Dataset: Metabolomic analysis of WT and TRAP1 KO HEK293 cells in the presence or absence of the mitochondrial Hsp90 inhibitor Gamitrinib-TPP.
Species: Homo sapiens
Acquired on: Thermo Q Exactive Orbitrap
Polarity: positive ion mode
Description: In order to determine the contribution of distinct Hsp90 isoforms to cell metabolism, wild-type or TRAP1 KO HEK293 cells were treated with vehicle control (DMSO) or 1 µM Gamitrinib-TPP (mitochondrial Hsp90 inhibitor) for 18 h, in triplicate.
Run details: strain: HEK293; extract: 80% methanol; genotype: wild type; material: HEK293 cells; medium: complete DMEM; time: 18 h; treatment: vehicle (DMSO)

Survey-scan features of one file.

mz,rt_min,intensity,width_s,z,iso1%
153.066,13.53,2.3e4,173,-,-
158.012,13.53,2.2e4,19,-,-
139.075,13.53,2.0e4,379,-,-
703.956,13.53,1.9e4,15,-,-
551.953,13.55,1.6e5,18,-,-
747.907,13.55,1.2e5,23,1,25
605.980,13.55,1.1e5,19,-,-
470.144,13.55,8.5e4,18,-,-
608.004,13.55,6.2e4,15,1,35
199.180,13.55,6.1e4,34,-,-
136.112,13.55,4.6e4,433,-,-
75.055,13.55,3.4e4,394,-,-
244.191,13.55,3.2e4,203,-,-
166.054,13.55,3.2e4,28,-,-
790.012,13.55,2.9e4,14,-,-
145.097,13.55,2.6e4,101,-,-
590.995,13.55,2.6e4,15,-,-
316.070,13.55,2.4e4,13,-,-
607.019,13.55,2.2e4,16,-,-
332.074,13.55,2.1e4,15,-,-
240.065,13.55,2.1e4,22,-,-
333.058,13.55,2.1e4,9,-,-
644.975,13.55,2.0e4,14,-,-
102.066,13.55,1.9e4,179,-,-
278.063,13.57,2.7e5,15,-,-
261.037,13.57,2.1e5,15,1,6
243.026,13.57,1.3e5,15,-,-
199.039,13.57,1.2e5,18,-,-
283.019,13.57,1.2e5,20,-,-
183.062,13.57,1.2e5,24,1,13
225.016,13.57,1.1e5,18,-,-
194.085,13.57,8.5e4,19,-,-
631.020,13.57,8.4e4,15,1,30
175.144,13.57,7.7e4,23,-,-
140.002,13.57,7.5e4,20,-,-
545.960,13.57,6.7e4,19,-,-
137.071,13.57,4.6e4,390,-,-
258.110,13.57,3.9e4,25,-,-
553.953,13.57,3.7e4,16,-,-
224.088,13.57,3.1e4,23,-,-
207.005,13.57,2.9e4,15,-,-
279.005,13.57,2.4e4,28,-,-
647.936,13.57,2.2e4,23,-,-
241.155,13.57,2.1e4,134,-,-
241.049,13.60,1.6e5,20,1,9
589.009,13.60,1.2e5,18,-,-
262.050,13.60,1.1e5,13,-,-
649.931,13.60,9.2e4,20,1,29
629.948,13.60,7.1e4,18,1,18
472.166,13.60,3.1e4,11,-,-
538.083,13.60,3.0e4,13,-,-
643.926,13.60,3.0e4,18,-,-
741.903,13.60,2.7e4,20,-,-
912.005,13.60,2.3e4,15,-,-
172.153,13.60,2.2e4,136,-,-
665.910,13.60,2.2e4,22,-,-
136.056,13.60,1.8e4,22,-,-
185.021,13.60,1.8e4,19,-,-
589.992,13.62,1.1e5,18,-,-
628.951,13.62,1.1e5,18,-,-
586.976,13.62,6.1e4,16,-,-
200.023,13.62,4.1e4,20,-,-
284.053,13.62,3.1e4,14,-,-
318.041,13.62,3.1e4,10,-,-
823.903,13.62,3.0e4,22,-,-
124.024,13.62,3.0e4,35,-,-
668.975,13.62,1.8e4,11,-,-
552.954,13.64,4.3e4,15,-,-
359.085,13.64,4.3e4,16,-,-
142.086,13.64,3.4e4,394,-,-
749.907,13.64,2.3e4,24,-,-
218.034,13.64,2.0e4,19,-,-
184.046,13.64,2.0e4,24,-,-
274.274,13.64,1.8e4,125,-,-
567.969,13.66,4.4e4,23,-,-
137.059,13.66,2.6e4,28,-,-
567.929,13.66,2.5e4,16,-,-
671.914,13.66,2.3e4,19,-,-
173.165,13.66,2.0e4,78,-,-
164.057,13.68,2.4e4,37,-,-
610.184,13.68,1.8e4,157,-,-
589.954,13.70,3.3e4,24,-,-
669.918,13.70,3.0e4,26,-,-
551.969,13.72,6.4e4,27,-,-
769.890,13.72,3.3e4,24,-,-
195.977,13.72,2.6e4,18,-,-
426.991,13.76,1.1e5,18,1,11
448.973,13.79,3.5e4,16,-,-
744.082,13.81,1.2e5,16,1,27
177.051,13.81,8.8e4,12,-,-
134.045,13.83,5.4e4,14,-,-
500.818,13.85,2.7e4,17,-,-
338.902,13.85,2.0e4,22,-,-
199.033,13.87,8.2e4,12,-,-
564.798,13.87,2.4e4,14,-,-
221.014,13.87,2.4e4,12,-,-
240.925,13.90,1.3e5,23,-,-
380.858,13.90,9.6e4,20,-,-
360.884,13.90,3.5e4,17,-,-
358.876,13.90,3.5e4,21,-,-
263.087,13.90,2.3e4,17,-,-
158.027,13.90,2.0e4,14,-,-
440.825,13.90,1.9e4,23,-,-
176.038,13.94,2.2e5,17,1,7
415.955,13.94,1.9e4,10,-,-
295.996,13.98,1.0e5,17,-,-
348.140,13.98,5.8e4,17,-,-
340.028,14.03,2.1e4,18,-,-
307.083,14.05,1.2e5,14,2,24
340.081,14.05,8.8e4,14,-,-
270.058,14.05,5.0e4,21,-,-
426.007,14.05,4.6e4,19,-,-
755.100,14.05,2.8e4,15,-,-
188.176,14.07,4.9e4,46,-,-
613.211,14.07,4.5e4,14,-,-
202.071,14.07,3.2e4,25,-,-
246.110,14.07,2.9e4,29,-,-
391.284,14.09,1.0e5,434,-,-
262.051,14.09,7.3e4,14,-,-
175.119,14.09,4.2e4,40,-,-
484.117,14.09,2.3e4,13,-,-
733.115,14.09,2.2e4,14,-,-
292.009,14.09,2.1e4,15,-,-
205.155,14.11,1.8e5,15,1,10
657.123,14.11,1.4e5,17,1,25
158.165,14.11,7.5e4,40,-,-
651.115,14.11,6.1e4,14,1,28
70.570,14.11,3.6e4,13,-,-
318.130,14.11,2.2e4,17,-,-
337.171,14.11,2.0e4,17,-,-
146.165,14.13,3.5e4,40,-,-
679.105,14.13,3.4e4,15,-,-
509.155,14.13,2.7e4,12,-,-
395.087,14.17,5.6e4,13,-,-
799.152,14.17,1.8e4,12,-,-
187.000,14.20,9.0e4,18,-,-
304.025,14.20,5.5e4,17,-,-
334.035,14.20,3.0e4,18,-,-
204.027,14.20,2.9e4,16,-,-
271.991,14.20,2.0e4,16,-,-
328.941,14.22,4.2e4,20,-,-
238.038,14.24,7.6e4,16,-,-
208.982,14.24,6.3e4,17,-,-
366.926,14.24,2.4e4,13,-,-
230.964,14.26,8.2e4,18,-,-
350.923,14.26,2.9e4,16,-,-
442.147,14.31,8.3e4,17,1,24
590.090,14.31,5.5e4,17,-,-
464.129,14.31,2.6e4,14,-,-
420.851,14.31,2.2e4,21,-,-
478.835,14.33,2.0e4,24,-,-
259.092,14.35,6.2e4,13,-,-
408.161,14.35,3.0e4,14,-,-
150.113,14.35,2.5e4,389,-,-
262.907,14.37,1.9e5,26,-,-
447.039,14.37,7.4e4,14,-,-
287.087,14.37,2.6e4,12,-,-
467.997,14.37,2.5e4,20,-,-
316.866,14.37,2.4e4,25,-,-
236.899,14.37,2.1e4,28,-,-
343.054,14.39,1.6e5,16,1,13
631.171,14.39,6.4e4,12,1,24
299.085,14.39,3.6e4,13,-,-
484.832,14.39,2.3e4,33,-,-
341.918,14.39,2.0e4,53,-,-
220.925,14.41,1.0e5,28,-,-
340.884,14.41,4.5e4,24,-,-
147.113,14.41,4.3e4,42,-,-
180.904,14.41,3.5e4,30,-,-
440.824,14.41,2.4e4,21,-,-
469.021,14.41,2.0e4,10,-,-
349.062,14.44,5.9e4,16,-,-
382.866,14.44,3.4e4,22,-,-
326.888,14.44,2.9e4,21,-,-
242.907,14.44,2.2e4,29,-,-
284.889,14.44,1.9e4,26,-,-
358.876,14.44,1.8e4,35,-,-
183.975,14.46,1.8e5,31,-,-
300.892,14.46,1.0e5,25,-,-
158.922,14.46,8.3e4,29,-,-
278.881,14.46,4.3e4,24,-,-
322.874,14.46,3.5e4,25,-,-
564.798,14.46,2.4e4,24,-,-
246.922,14.46,2.2e4,29,-,-
164.930,14.48,1.8e5,29,-,-
261.952,14.48,2.7e4,30,-,-
404.865,14.48,2.7e4,26,-,-
405.029,14.48,2.2e4,9,-,-
307.051,14.50,2.3e4,11,-,-
298.903,14.50,1.9e4,21,-,-
285.069,14.52,1.9e5,13,1,10
245.077,14.55,2.5e5,13,1,10
369.250,14.55,1.3e5,26,1,19
382.883,14.57,2.8e4,26,-,-
420.840,14.59,2.9e4,16,-,-
185.129,14.59,2.6e4,34,-,-
284.879,14.59,2.5e4,14,-,-
318.893,14.61,6.3e4,17,-,-
278.910,14.61,4.1e4,20,-,-
271.054,14.63,1.2e5,14,1,9
398.858,14.63,2.7e4,20,-,-
180.894,14.63,2.7e4,22,-,-
340.874,14.63,2.3e4,16,-,-
240.916,14.63,2.2e4,21,-,-
278.871,14.63,2.2e4,20,-,-
164.921,14.66,1.4e5,22,-,-
158.913,14.66,7.6e4,16,-,-
278.862,14.66,6.0e4,12,-,-
212.953,14.66,4.1e4,14,-,-
192.032,14.66,4.0e4,18,-,-
357.249,14.66,3.4e4,26,-,-
198.943,14.66,3.1e4,16,-,-
199.939,14.66,2.4e4,17,-,-
391.002,14.66,2.4e4,8,-,-
304.906,14.66,2.1e4,25,-,-
205.947,14.66,2.0e4,22,-,-
264.884,14.66,1.9e4,13,-,-
262.888,14.68,2.1e5,13,-,-
133.028,14.68,2.5e4,13,-,-
382.836,14.68,2.4e4,10,-,-
310.921,14.68,2.4e4,12,-,-
438.842,14.68,2.2e4,13,-,-
284.870,14.68,1.8e4,12,-,-
256.928,14.68,1.8e4,16,-,-
257.932,14.70,6.9e4,13,-,-
612.128,14.70,3.5e4,14,-,-
176.962,14.70,1.8e4,17,-,-
252.977,14.72,3.5e4,13,-,-
224.992,14.72,3.4e4,20,-,-
444.031,14.74,2.1e5,18,1,12
137.983,14.74,5.4e4,14,-,-
190.972,14.74,3.7e4,13,-,-
168.990,14.74,2.3e4,13,-,-
250.038,14.77,2.6e4,17,-,-
180.087,14.77,2.0e4,54,-,-
264.054,14.79,5.6e4,13,-,-
262.051,14.79,4.9e4,21,-,-
648.888,14.79,3.8e4,20,-,-
561.969,14.79,2.8e4,21,-,-
388.109,14.79,2.5e4,17,-,-
519.029,14.79,2.4e4,14,-,-
507.946,14.79,2.3e4,16,-,-
325.190,14.79,2.2e4,18,-,-
540.999,14.79,2.1e4,18,-,-
277.032,14.81,8.1e4,20,-,-
380.112,14.81,3.2e4,17,-,-
523.972,14.83,2.4e5,18,1,20
524.956,14.83,1.3e5,17,1,13
259.021,14.83,7.8e4,17,-,-
564.998,14.83,7.7e4,18,1,23
541.982,14.83,6.4e4,17,1,22
626.903,14.83,6.4e4,21,-,-
797.193,14.83,5.9e4,14,1,40
604.920,14.83,5.7e4,17,1,27
299.014,14.83,5.4e4,22,-,-
294.058,14.83,5.1e4,21,-,-
606.084,14.83,4.3e4,17,-,-
522.932,14.83,4.0e4,18,-,-
621.946,14.83,3.6e4,18,-,-
466.014,14.83,3.5e4,22,-,-
724.878,14.83,3.1e4,21,-,-
566.924,14.83,2.9e4,20,-,-
544.914,14.83,2.8e4,20,-,-
746.857,14.83,1.9e4,16,-,-
528.941,14.85,1.8e5,21,1,11
569.954,14.85,4.1e4,18,-,-
563.949,14.85,3.9e4,18,-,-
338.030,14.85,2.7e4,16,-,-
599.979,14.85,2.5e4,20,-,-
356.076,14.85,2.5e4,14,-,-
588.906,14.85,2.3e4,20,-,-
702.898,14.85,2.1e4,17,-,-
546.938,14.90,2.2e4,18,-,-
439.156,14.92,9.4e4,14,1,18
550.923,14.92,2.8e4,18,-,-
508.943,14.92,2.2e4,18,-,-
176.995,15.03,2.1e4,16,-,-
505.960,15.05,1.0e5,17,-,-
310.009,15.05,8.9e4,14,-,-
527.958,15.05,5.7e4,18,-,-
603.936,15.05,3.7e4,20,-,-
625.919,15.05,2.6e4,17,-,-
522.988,15.07,7.3e4,17,1,20
243.158,15.07,4.7e4,24,-,-
365.049,15.07,3.7e4,14,-,-
314.964,15.07,3.2e4,16,-,-
505.974,15.09,1.7e5,18,1,9
546.988,15.09,7.8e4,18,1,21
527.941,15.09,2.8e4,14,-,-
292.982,15.09,2.8e4,14,-,-
543.959,15.09,2.2e4,18,-,-
565.940,15.09,2.1e4,20,-,-
447.122,15.11,4.4e4,14,-,-
501.018,15.11,3.0e4,20,-,-
549.940,15.11,1.8e4,18,-,-
157.080,15.14,1.9e4,127,-,-
112.051,15.16,1.2e5,30,-,-
223.083,15.16,8.3e4,25,-,-
215.016,15.18,1.2e5,18,-,-
258.980,15.18,2.6e4,24,-,-
297.057,15.20,5.6e4,20,1,21
354.007,15.20,2.4e4,25,-,-
155.079,15.20,1.9e4,26,-,-
420.938,15.20,1.8e4,24,-,-
316.051,15.22,1.3e5,22,1,19
411.124,15.22,9.3e4,13,1,16
275.025,15.22,3.4e4,17,-,-
236.998,15.25,2.3e5,22,1,7
356.957,15.25,3.6e4,21,-,-
297.007,15.25,3.4e4,24,-,-
252.972,15.25,3.3e4,22,-,-
433.106,15.25,3.1e4,14,-,-
115.087,15.29,1.2e5,35,-,-
341.003,15.29,3.8e4,59,-,-
334.975,15.29,2.1e4,20,-,-
320.218,15.29,2.0e4,45,-,-
306.075,15.31,3.1e4,17,-,-
384.967,15.31,2.9e4,34,-,-
106.046,15.31,2.1e4,394,-,-
380.859,15.33,3.8e4,75,-,-
117.074,15.33,2.2e4,37,-,-
198.209,15.38,2.4e4,13,-,-
360.069,15.38,2.1e4,26,-,-
360.858,15.42,1.8e4,78,-,-
420.851,15.44,2.0e4,78,-,-
251.160,15.46,4.3e4,26,-,-
484.831,15.46,2.1e4,71,-,-
240.925,15.49,9.6e4,84,-,-
189.135,15.49,5.3e4,28,-,-
366.881,15.49,2.2e4,70,-,-
262.907,15.51,1.8e5,85,-,-
404.865,15.51,3.6e4,67,-,-
316.866,15.51,2.3e4,74,-,-
300.892,15.53,1.1e5,82,-,-
158.922,15.53,9.3e4,246,-,-
446.084,15.53,4.0e4,14,-,-
322.873,15.53,3.2e4,78,-,-
326.888,15.53,2.9e4,80,-,-
162.132,15.53,2.2e4,24,-,-
341.918,15.53,2.1e4,78,-,-
360.884,15.53,1.9e4,38,-,-
424.102,15.57,1.4e5,16,1,17
306.093,15.57,1.3e5,14,1,12
340.884,15.57,6.1e4,76,-,-
284.889,15.57,2.6e4,70,-,-
506.814,15.57,2.1e4,58,-,-
183.975,15.60,1.8e5,91,-,-
328.075,15.62,1.2e5,16,1,13
278.881,15.62,3.7e4,84,-,-
193.002,15.62,3.0e4,316,-,-
344.049,15.62,2.1e4,13,-,-
263.087,15.62,1.9e4,12,-,-
261.952,15.64,4.4e4,70,-,-
362.985,15.66,3.0e4,54,-,-
382.866,15.66,2.5e4,79,-,-
163.108,15.66,2.2e4,42,-,-
322.993,15.66,2.1e4,29,-,-
144.102,15.77,3.3e4,388,-,-
358.030,15.79,5.4e4,25,-,-
585.960,15.82,3.8e4,20,-,-
567.963,15.84,6.7e4,18,-,-
581.005,15.84,5.0e4,25,1,27
643.942,15.84,3.7e4,22,-,-
487.213,15.84,2.6e4,21,-,-
545.981,15.86,1.4e5,22,1,14
563.978,15.86,1.2e5,22,1,24
541.025,15.86,2.9e4,20,-,-
665.925,15.86,2.7e4,21,-,-
589.944,15.86,1.9e4,21,-,-
562.994,15.88,3.6e4,22,-,-
586.994,15.88,3.4e4,21,1,31
152.057,15.95,2.1e4,26,-,-
237.144,15.97,2.4e4,37,-,-
259.961,15.99,2.1e4,78,-,-
261.121,16.01,2.7e4,76,-,-
246.181,16.04,3.4e4,26,-,-
113.046,16.04,2.3e4,71,-,-
625.005,16.12,3.2e4,16,-,-
405.009,16.17,4.2e4,17,-,-
272.020,16.17,3.9e4,34,-,-
422.036,16.17,3.2e4,17,-,-
603.024,16.19,6.2e4,16,1,18
251.041,16.19,2.0e4,32,-,-
598.068,16.21,1.4e5,16,1,18
250.038,16.28,2.1e5,33,-,-
294.001,16.32,3.1e4,25,-,-
130.081,16.32,2.7e4,12,-,-
112.076,16.34,3.8e4,386,-,-
133.105,16.34,2.6e4,227,-,-
189.135,16.36,1.9e4,22,-,-
147.119,16.39,1.1e5,24,-,-
130.091,16.39,3.0e4,22,-,-
363.046,16.39,2.9e4,30,-,-
158.165,16.41,1.2e5,231,1,9
129.102,16.43,2.7e5,25,1,7
84.081,16.43,2.5e5,36,-,-
103.087,16.43,1.6e5,349,-,-
345.049,16.43,3.9e4,29,-,-
431.012,16.43,3.0e4,26,-,-
293.218,16.43,2.2e4,18,-,-
